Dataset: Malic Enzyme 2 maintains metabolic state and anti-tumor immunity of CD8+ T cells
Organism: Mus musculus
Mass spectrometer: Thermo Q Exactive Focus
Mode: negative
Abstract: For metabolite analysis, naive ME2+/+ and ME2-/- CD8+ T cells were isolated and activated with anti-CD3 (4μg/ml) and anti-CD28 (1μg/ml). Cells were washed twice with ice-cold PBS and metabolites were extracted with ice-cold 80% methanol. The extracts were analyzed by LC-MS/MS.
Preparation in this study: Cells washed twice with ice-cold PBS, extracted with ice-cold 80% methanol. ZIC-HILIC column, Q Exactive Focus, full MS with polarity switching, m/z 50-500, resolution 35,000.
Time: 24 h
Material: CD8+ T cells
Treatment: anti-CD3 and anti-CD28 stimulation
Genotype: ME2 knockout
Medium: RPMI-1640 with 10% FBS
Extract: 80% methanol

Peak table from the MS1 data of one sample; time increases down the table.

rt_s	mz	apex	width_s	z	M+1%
425	781.676	3.6e5	147	-	-
425	837.756	3.0e5	9	-	-
425	892.255	1.7e5	163	-	-
425	890.759	1.6e5	107	2	106
425	879.999	1.5e5	15	-	-
425	658.002	2.7e5	28	-	-
425	782.009	2.3e5	36	-	-
425	875.264	1.6e5	43	-	-
426	872.678	4.6e5	149	-	-
426	732.667	2.3e5	7	-	-
427	144.970	1.5e6	213	-	-
427	785.671	4.9e5	160	-	-
427	446.654	3.7e5	9	-	-
427	764.008	3.2e5	63	-	-
427	463.656	2.6e5	7	-	-
427	499.325	1.7e5	18	-	-
427	498.659	1.3e5	42	-	-
428	329.483	1.4e6	211	-	-
428	356.984	1.3e6	206	-	-
428	462.990	1.3e6	199	-	-
428	301.983	1.2e6	220	-	-
428	330.482	1.2e6	202	-	-
428	248.980	1.0e6	209	-	-
428	125.947	8.0e5	207	-	-
428	126.905	5.4e5	5	-	-
428	891.511	4.8e5	70	-	-
428	692.671	4.4e5	163	-	-
428	605.664	3.9e5	85	-	-
428	332.479	3.7e5	174	-	-
428	871.346	3.4e5	65	-	-
428	385.482	2.5e5	179	-	-
428	352.990	2.2e5	187	-	-
428	978.684	1.7e5	11	-	-
428	458.996	1.6e5	186	-	-
428	599.493	1.4e5	90	-	-
429	641.000	3.3e5	8	-	-
429	876.263	2.9e5	38	-	-
429	464.322	2.2e5	26	-	-
429	695.669	1.7e5	19	-	-
429	902.265	1.5e5	16	-	-
429	412.982	1.5e5	112	-	-
429	704.501	1.4e5	21	-	-
429	848.264	1.4e5	10	-	-
430	840.005	7.4e5	169	-	-
430	890.013	3.8e5	68	2	112
430	589.328	3.3e5	37	-	-
430	570.994	2.4e5	152	-	-
430	836.344	1.9e5	40	-	-
430	927.678	1.6e5	14	-	-
430	567.999	1.6e5	20	-	-
431	354.987	1.1e6	208	-	-
431	694.003	1.0e6	168	-	-
431	427.655	5.1e5	172	-	-
431	677.666	3.9e5	32	-	-
431	518.989	2.7e5	66	-	-
431	697.650	1.8e5	71	-	-
431	768.322	1.4e5	11	-	-
432	783.008	7.2e5	165	-	-
432	213.018	4.0e5	82	-	-
432	481.989	3.5e5	99	-	-
432	597.496	2.5e5	128	-	-
432	851.258	2.5e5	27	-	-
432	678.998	2.5e5	42	-	-
432	980.016	2.4e5	12	-	-
432	694.337	2.2e5	87	-	-
432	917.513	2.1e5	5	-	-
432	733.333	2.0e5	43	-	-
432	880.257	1.9e5	30	-	-
432	834.513	1.9e5	73	-	-
433	838.674	7.4e5	183	-	-
433	407.990	6.6e5	196	-	-
433	408.988	5.0e5	205	-	-
433	697.997	3.7e5	57	-	-
433	501.309	2.3e5	62	-	-
433	852.257	2.3e5	62	-	-
433	870.681	2.3e5	54	-	-
433	279.922	1.7e5	17	-	-
433	978.018	1.5e5	10	-	-
433	215.015	1.5e5	71	-	-
434	516.992	4.4e5	179	-	-
434	878.759	3.9e5	36	-	-
434	127.944	2.7e5	195	-	-
434	692.006	2.7e5	78	-	-
435	768.003	4.6e5	142	-	-
435	876.762	3.6e5	16	-	-
435	889.014	2.7e5	10	-	-
435	660.664	2.2e5	5	-	-
435	110.917	2.1e5	164	-	-
435	866.007	1.6e5	15	-	-
435	890.261	1.5e5	47	-	-
435	501.975	1.5e5	17	-	-
435	499.990	1.5e5	16	-	-
435	500.989	4.9e5	147	-	-
435	839.506	4.6e5	43	-	-
435	834.680	3.1e5	91	-	-
435	519.988	2.8e5	97	-	-
435	696.335	1.9e5	40	-	-
435	770.755	1.5e5	36	-	-
435	386.481	1.5e5	18	-	-
435	852.757	1.4e5	36	2	94
436	496.329	2.5e5	131	-	-
436	639.668	1.9e5	36	-	-
436	493.486	1.8e5	91	-	-
437	918.012	1.3e5	39	-	-
437	699.329	1.3e5	14	-	-
438	106.041	1.1e6	5	-	-
438	837.010	9.4e5	166	3	90
438	246.983	6.2e5	214	-	-
438	874.675	3.9e5	90	-	-
438	732.001	3.9e5	91	-	-
438	622.000	3.0e5	26	-	-
438	676.335	2.8e5	91	-	-
438	678.332	2.6e5	66	-	-
438	461.659	1.6e5	69	-	-
438	499.312	1.5e5	68	-	-
438	733.998	1.4e5	15	-	-
438	534.993	1.4e5	43	-	-
438	594.500	1.4e5	69	-	-
439	551.329	4.7e5	156	-	-
439	302.982	2.9e5	183	-	-
439	926.347	2.0e5	66	-	-
439	840.745	1.5e5	10	2	99
440	835.761	1.5e5	8	-	-
442	551.995	5.5e5	130	-	-
442	698.317	1.6e5	5	-	-
442	785.504	1.6e5	12	-	-
442	879.005	1.5e5	31	-	-
443	123.902	8.0e5	32	-	-
443	839.748	2.6e5	96	-	-
443	425.658	2.3e5	78	-	-
443	925.681	2.2e5	15	-	-
444	114.936	1.4e6	32	-	-
444	250.977	6.9e5	213	-	-
444	783.673	6.4e5	165	-	-
444	116.935	5.6e5	36	-	-
444	353.988	5.3e5	185	-	-
444	426.324	4.1e5	77	-	-
444	840.671	3.5e5	57	3	83
444	466.984	3.0e5	159	-	-
444	542.495	2.6e5	107	-	-
444	134.866	2.0e5	88	-	-
444	571.993	1.7e5	7	-	-
444	925.016	1.6e5	36	-	-
444	386.481	1.3e5	6	-	-
445	877.761	4.3e5	76	2	76
445	892.010	4.1e5	85	-	-
445	874.009	4.0e5	161	-	-
445	889.514	3.6e5	16	-	-
445	864.510	2.9e5	26	1	71
445	586.665	2.6e5	75	-	-
445	863.511	2.2e5	29	-	-
445	786.004	2.1e5	26	-	-
445	838.341	1.7e5	6	-	-
445	821.006	1.6e5	24	-	-
445	518.311	1.4e5	13	-	-
445	304.978	1.3e5	37	-	-
446	838.008	1.6e6	171	1	46
446	730.004	5.7e5	89	-	-
446	835.013	4.4e5	56	-	-
446	781.010	2.7e5	117	-	-
446	784.505	1.9e5	39	-	-
446	894.250	1.4e5	10	-	-
446	765.340	5.2e5	163	-	-
446	695.669	2.0e5	41	-	-
446	625.328	1.5e5	14	-	-
447	497.660	6.7e5	175	-	-
447	782.342	4.8e5	165	-	-
447	731.336	3.9e5	100	-	-
447	607.661	2.3e5	70	-	-
447	499.978	2.2e5	37	-	-
447	862.512	1.5e5	9	-	-
447	127.898	1.4e5	30	-	-
447	413.981	1.4e5	47	-	-
448	498.992	9.0e5	175	-	-
448	125.901	3.3e5	30	-	-
448	479.992	3.0e5	157	-	-
448	125.899	2.3e5	20	-	-
448	904.761	2.1e5	22	-	-
448	840.746	1.7e5	36	-	-
448	746.340	1.5e5	25	-	-
448	392.985	1.5e5	46	-	-
449	516.659	4.8e5	107	-	-
449	872.012	3.9e5	149	-	-
449	786.336	3.6e5	92	-	-
449	587.996	3.3e5	31	-	-
449	769.334	2.7e5	69	-	-
449	643.662	2.0e5	29	-	-
449	695.003	2.0e5	70	-	-
449	534.327	1.7e5	13	-	-
449	780.345	1.5e5	14	-	-
450	553.992	3.6e5	45	-	-
450	554.658	2.8e5	36	-	-
450	748.337	2.8e5	27	-	-
450	549.998	2.3e5	10	-	-
450	625.994	2.1e5	102	-	-
450	733.333	2.1e5	33	-	-
450	698.317	1.8e5	6	-	-
450	819.009	1.7e5	18	-	-
450	770.000	1.6e5	25	-	-
450	405.993	1.3e5	171	-	-
